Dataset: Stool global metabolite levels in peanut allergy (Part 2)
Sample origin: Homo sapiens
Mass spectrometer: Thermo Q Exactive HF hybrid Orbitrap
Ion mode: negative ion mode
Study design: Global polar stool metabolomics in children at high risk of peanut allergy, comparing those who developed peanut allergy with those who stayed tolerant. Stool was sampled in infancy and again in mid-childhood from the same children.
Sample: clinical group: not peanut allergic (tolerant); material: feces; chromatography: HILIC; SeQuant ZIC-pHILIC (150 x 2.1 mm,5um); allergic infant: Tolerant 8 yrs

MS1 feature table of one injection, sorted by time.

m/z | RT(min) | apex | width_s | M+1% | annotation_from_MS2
205.9932 | 7.90 | 4.5e5 | 19 | 13 |
130.0587 | 7.90 | 4.4e5 | 13 | - |
152.0306 | 7.98 | 1.2e7 | 16 | 10 |
202.0718 | 7.98 | 2.3e6 | 16 | 5 | C8H12NO5-
244.0494 | 7.98 | 5.0e5 | 14 | - |
305.0704 | 8.01 | 1.5e7 | 16 | 8 | C12H17O7S-
187.0721 | 8.01 | 1.0e6 | 14 | - |
136.0397 | 8.01 | 4.1e5 | 14 | - |
165.0414 | 8.01 | 3.5e5 | 16 | - |
346.0603 | 8.01 | 3.3e5 | 13 | 22 |
130.1132 | 8.03 | 1.5e6 | 16 | 7 |
137.1039 | 8.03 | 8.5e5 | 18 | - |
199.0973 | 8.03 | 6.5e5 | 14 | 9 |
321.1092 | 8.03 | 3.9e5 | 16 | 16 |
139.0062 | 8.07 | 1.7e7 | 14 | 1 |
130.0598 | 8.07 | 1.4e6 | 14 | 8 |
144.0295 | 8.09 | 4.4e6 | 13 | 2 |
126.0189 | 8.09 | 7.7e5 | 11 | - |
229.1556 | 8.09 | 5.9e5 | 23 | 13 |
193.0713 | 8.09 | 5.4e5 | 19 | 4 |
264.0878 | 8.09 | 4.6e5 | 14 | - |
289.1656 | 8.12 | 3.8e5 | 13 | 16 |
130.0601 | 8.14 | 8.5e5 | 13 | - |
270.0734 | 8.14 | 5.7e5 | 14 | - |
335.0623 | 8.17 | 1.4e6 | 27 | - |
146.0453 | 8.17 | 1.3e6 | 14 | 3 |
427.1395 | 8.17 | 4.6e5 | 13 | 19 |
215.0559 | 8.17 | 3.5e5 | 19 | 12 |
307.0671 | 8.20 | 1.1e6 | 16 | 11 |
274.0934 | 8.20 | 6.2e5 | 16 | 12 |
148.0752 | 8.20 | 3.8e5 | 8 | - |
148.0100 | 8.22 | 3.5e5 | 8 | - |
148.0430 | 8.25 | 3.9e7 | 16 | 4 |
187.0608 | 8.25 | 5.4e6 | 13 | 4 |
159.0769 | 8.25 | 4.3e6 | 13 | 3 |
116.0709 | 8.25 | 1.5e6 | 15 | 3 |
137.0350 | 8.25 | 1.2e6 | 13 | 6 |
203.0824 | 8.28 | 1.9e7 | 19 | 10 | Tryptophan, C11H12N2O2 [M-H]-
230.1034 | 8.28 | 1.6e6 | 19 | 8 |
350.1206 | 8.28 | 7.0e5 | 16 | 13 |
211.0722 | 8.28 | 6.6e5 | 17 | - |
154.0570 | 8.28 | 5.3e5 | 13 | - |
287.1252 | 8.31 | 2.4e6 | 16 | 8 |
148.0759 | 8.31 | 3.6e5 | 15 | - |
175.0607 | 8.31 | 3.4e5 | 15 | - |
149.0715 | 8.33 | 6.7e5 | 18 | 6 |
259.1300 | 8.33 | 3.7e5 | 31 | - |
185.0217 | 8.36 | 2.2e6 | 16 | 3 |
174.0769 | 8.39 | 5.3e5 | 16 | - |
207.0508 | 8.41 | 1.7e6 | 14 | 4 |
155.0456 | 8.41 | 1.3e6 | 13 | 3 |
201.1243 | 8.41 | 4.3e5 | 16 | 9 |
172.0070 | 8.44 | 5.3e5 | 13 | - |
158.0453 | 8.46 | 1.4e6 | 12 | 3 |
71.0128 | 8.46 | 3.7e5 | 22 | - |
241.1083 | 8.49 | 3.0e6 | 14 | 7 | C12H17O5-
261.0618 | 8.49 | 8.0e5 | 16 | 10 |
189.0878 | 8.49 | 5.3e5 | 15 | - |
120.0496 | 8.49 | 4.8e5 | 12 | - |
157.0250 | 8.51 | 4.4e5 | 12 | - |
171.0659 | 8.51 | 3.6e5 | 14 | - |
179.0557 | 8.57 | 1.9e6 | 20 | 3 |
170.9964 | 8.57 | 1.4e6 | 13 | 2 |
75.0077 | 8.57 | 9.5e5 | 12 | - |
163.0608 | 8.57 | 3.6e5 | 15 | - |
151.0586 | 8.59 | 5.1e5 | 10 | 6 |
303.0597 | 8.61 | 6.7e5 | 13 | - |
151.0255 | 8.64 | 5.5e7 | 18 | 5 |
272.0779 | 8.64 | 7.9e5 | 15 | - |
217.0716 | 8.64 | 4.6e5 | 16 | 8 |
173.0077 | 8.64 | 4.4e5 | 16 | - |
152.0228 | 8.64 | 4.4e5 | 18 | - |
187.0972 | 8.68 | 3.8e6 | 13 | 5 | Azelaic acid, C9H16O4 [M-H]-
93.0441 | 8.68 | 1.4e6 | 15 | - |
221.0664 | 8.68 | 6.3e5 | 56 | 7 |
151.0600 | 8.68 | 3.4e5 | 7 | - |
243.0623 | 8.71 | 7.7e5 | 15 | 9 |
387.1088 | 8.71 | 4.9e5 | 15 | 20 |
151.0594 | 8.74 | 3.6e5 | 12 | - |
305.0517 | 8.78 | 7.5e5 | 16 | 9 |
307.0860 | 8.78 | 5.9e5 | 15 | 10 |
232.0825 | 8.78 | 3.5e5 | 18 | - |
153.0385 | 8.81 | 1.4e6 | 15 | - |
174.0768 | 8.81 | 1.2e6 | 15 | 3 | C7H12NO4-
175.0720 | 8.86 | 1.1e6 | 15 | 3 |
159.0657 | 8.90 | 4.9e6 | 15 | 4 |
278.1247 | 8.90 | 3.9e5 | 15 | 10 |
116.0930 | 8.98 | 3.5e5 | 6 | - |
148.0432 | 9.00 | 3.5e5 | 21 | - |
128.0709 | 9.03 | 2.3e6 | 16 | 3 |
205.0715 | 9.03 | 5.2e5 | 14 | 7 |
217.1080 | 9.03 | 4.5e5 | 13 | 12 |
204.0874 | 9.05 | 5.1e5 | 12 | 6 |
110.0239 | 9.11 | 3.6e5 | 11 | - |
248.0598 | 9.11 | 3.4e5 | 14 | - |
116.0708 | 9.14 | 9.5e7 | 18 | 6 |
261.0615 | 9.14 | 4.5e5 | 14 | 11 |
122.0847 | 9.14 | 3.9e5 | 18 | - |
172.0247 | 9.14 | 3.6e5 | 13 | - |
158.0818 | 9.16 | 6.4e5 | 15 | 6 |
216.0876 | 9.19 | 1.9e7 | 13 | 8 | C9H14NO5-
215.1400 | 9.19 | 2.8e6 | 17 | 5 |
222.0406 | 9.19 | 7.7e5 | 15 | 10 |
291.0916 | 9.19 | 4.5e5 | 18 | - |
105.0183 | 9.22 | 4.1e6 | 15 | 2 |
173.0563 | 9.22 | 1.7e6 | 14 | 5 |
149.0449 | 9.22 | 5.0e5 | 16 | 8 |
149.0451 | 9.24 | 5.3e5 | 18 | 7 |
290.0885 | 9.26 | 6.5e6 | 19 | - | C11H16NO8-
227.0230 | 9.26 | 1.8e6 | 23 | 5 |
276.1090 | 9.26 | 3.3e5 | 17 | 12 |
215.0560 | 9.28 | 7.0e5 | 15 | 8 |
175.0720 | 9.28 | 6.4e5 | 15 | 5 |
311.0987 | 9.28 | 5.5e5 | 23 | 13 |
277.0864 | 9.36 | 6.5e5 | 13 | 11 |
73.0284 | 9.36 | 3.8e5 | 22 | - |
159.0656 | 9.38 | 1.4e7 | 15 | 5 |
259.1300 | 9.38 | 8.5e5 | 31 | - |
114.0551 | 9.45 | 1.7e7 | 16 | 3 |
307.0674 | 9.45 | 1.3e6 | 18 | 9 |
251.0772 | 9.45 | 8.7e5 | 44 | 9 |
179.0559 | 9.45 | 6.9e5 | 18 | - |
200.0561 | 9.45 | 5.1e5 | 15 | 7 |
187.1083 | 9.48 | 1.4e6 | 12 | 6 |
321.0829 | 9.48 | 5.8e5 | 15 | - |
154.0253 | 9.50 | 4.3e5 | 12 | - |
160.0611 | 9.53 | 3.8e5 | 12 | - |
121.0573 | 9.56 | 1.5e6 | 11 | - |
257.0780 | 9.56 | 6.2e5 | 14 | 9 |
180.0661 | 9.58 | 5.9e7 | 17 | 10 |
243.1239 | 9.58 | 4.6e6 | 14 | 8 | C12H19O5-
151.0607 | 9.58 | 7.5e5 | 15 | - |
273.0619 | 9.58 | 5.2e5 | 14 | 11 |
202.0482 | 9.61 | 1.3e6 | 16 | 7 |
221.0664 | 9.61 | 8.7e5 | 20 | - |
223.0722 | 9.61 | 8.4e5 | 11 | 7 |
190.0934 | 9.61 | 7.5e5 | 13 | - |
180.0219 | 9.61 | 5.5e5 | 10 | 9 |
180.1090 | 9.61 | 5.2e5 | 19 | 10 |
216.1238 | 9.61 | 3.9e5 | 13 | 11 |
180.1101 | 9.63 | 5.2e5 | 17 | - |
175.0608 | 9.63 | 4.7e5 | 14 | 9 |
254.0672 | 9.66 | 8.5e6 | 14 | 7 | C11H12NO6-
202.0718 | 9.66 | 3.7e6 | 13 | 5 |
245.1143 | 9.66 | 2.0e6 | 17 | 10 | C10H17N2O5-
293.0880 | 9.68 | 4.0e5 | 20 | - |
173.0814 | 9.71 | 9.5e5 | 11 | 6 | Suberic acid, C8H14O4 [M-H]-
335.0498 | 9.74 | 8.3e6 | 14 | 6 | C10H7N8O6-
167.0595 | 9.74 | 4.9e5 | 10 | 3 |
167.0205 | 9.77 | 4.9e7 | 16 | 5 |
315.1201 | 9.77 | 8.7e5 | 14 | 11 | C13H19N2O7-
168.0177 | 9.77 | 4.9e5 | 12 | - |
189.0025 | 9.77 | 4.0e5 | 14 | - |
345.0688 | 9.77 | 4.0e5 | 14 | 14 |
177.0399 | 9.79 | 5.2e6 | 15 | 4 |
149.0448 | 9.92 | 2.7e6 | 11 | 2 |
174.0767 | 9.94 | 1.3e6 | 13 | 4 |
165.0401 | 9.94 | 8.8e5 | 12 | 3 |
220.1190 | 9.97 | 2.0e6 | 13 | 5 |
158.1182 | 9.97 | 3.9e5 | 13 | 5 |
172.0610 | 10.05 | 4.2e6 | 13 | 4 |
164.0381 | 10.05 | 2.8e6 | 13 | - | Methionine sulfoxide, C5H11NO3S [M-H]-
253.0930 | 10.05 | 8.1e5 | 14 | 8 |
326.0995 | 10.05 | 4.2e5 | 13 | 12 |
173.0927 | 10.07 | 1.5e6 | 12 | 5 |
253.0720 | 10.11 | 9.4e5 | 12 | 7 |
311.0985 | 10.14 | 4.4e5 | 15 | 11 |
307.0675 | 10.17 | 4.8e6 | 18 | 7 |
138.0188 | 10.19 | 7.7e6 | 20 | 4 |
96.9688 | 10.24 | 5.4e6 | 14 | - |
102.0550 | 10.24 | 3.0e6 | 16 | 1 |
98.9658 | 10.24 | 1.9e6 | 14 | - |
197.8076 | 10.24 | 5.0e5 | 5 | - |
129.0187 | 10.24 | 3.4e5 | 18 | - |
202.0719 | 10.26 | 8.6e6 | 14 | 6 |
201.1243 | 10.28 | 7.3e5 | 12 | 6 |
230.0669 | 10.35 | 4.8e5 | 14 | 7 |
245.1144 | 10.42 | 1.2e6 | 21 | - |
189.0766 | 10.42 | 6.1e5 | 11 | 5 |
174.0768 | 10.46 | 4.3e5 | 14 | 5 |
159.0657 | 10.57 | 5.5e5 | 13 | 4 |
340.1514 | 10.57 | 3.8e5 | 17 | 13 |
100.9846 | 10.59 | 7.7e5 | 77 | - |
90.9703 | 10.59 | 6.5e5 | 63 | - |
187.0609 | 10.61 | 3.5e5 | 15 | - |
165.0400 | 10.67 | 5.9e5 | 15 | 5 |
188.0560 | 10.82 | 2.7e6 | 16 | 4 |
329.1032 | 10.82 | 1.6e6 | 17 | - | C18H17O6-
189.0764 | 10.84 | 6.2e5 | 13 | 8 |
224.0562 | 10.84 | 5.4e5 | 18 | - |
118.0499 | 10.91 | 2.6e7 | 15 | 3 |
298.1145 | 10.91 | 5.5e6 | 15 | 6 |
258.0620 | 10.91 | 3.6e6 | 15 | 7 | C10H12NO7-
200.0561 | 10.91 | 2.9e6 | 14 | 4 | C8H10NO5-
202.0717 | 10.91 | 7.5e5 | 15 | 7 |
254.0671 | 10.94 | 2.1e6 | 16 | 7 | C11H12NO6-
280.1035 | 10.96 | 3.4e5 | 18 | 10 |
154.0614 | 10.99 | 6.6e6 | 17 | 3 |
163.0729 | 10.99 | 6.9e5 | 14 | - |
131.0341 | 11.01 | 9.3e5 | 16 | 5 |
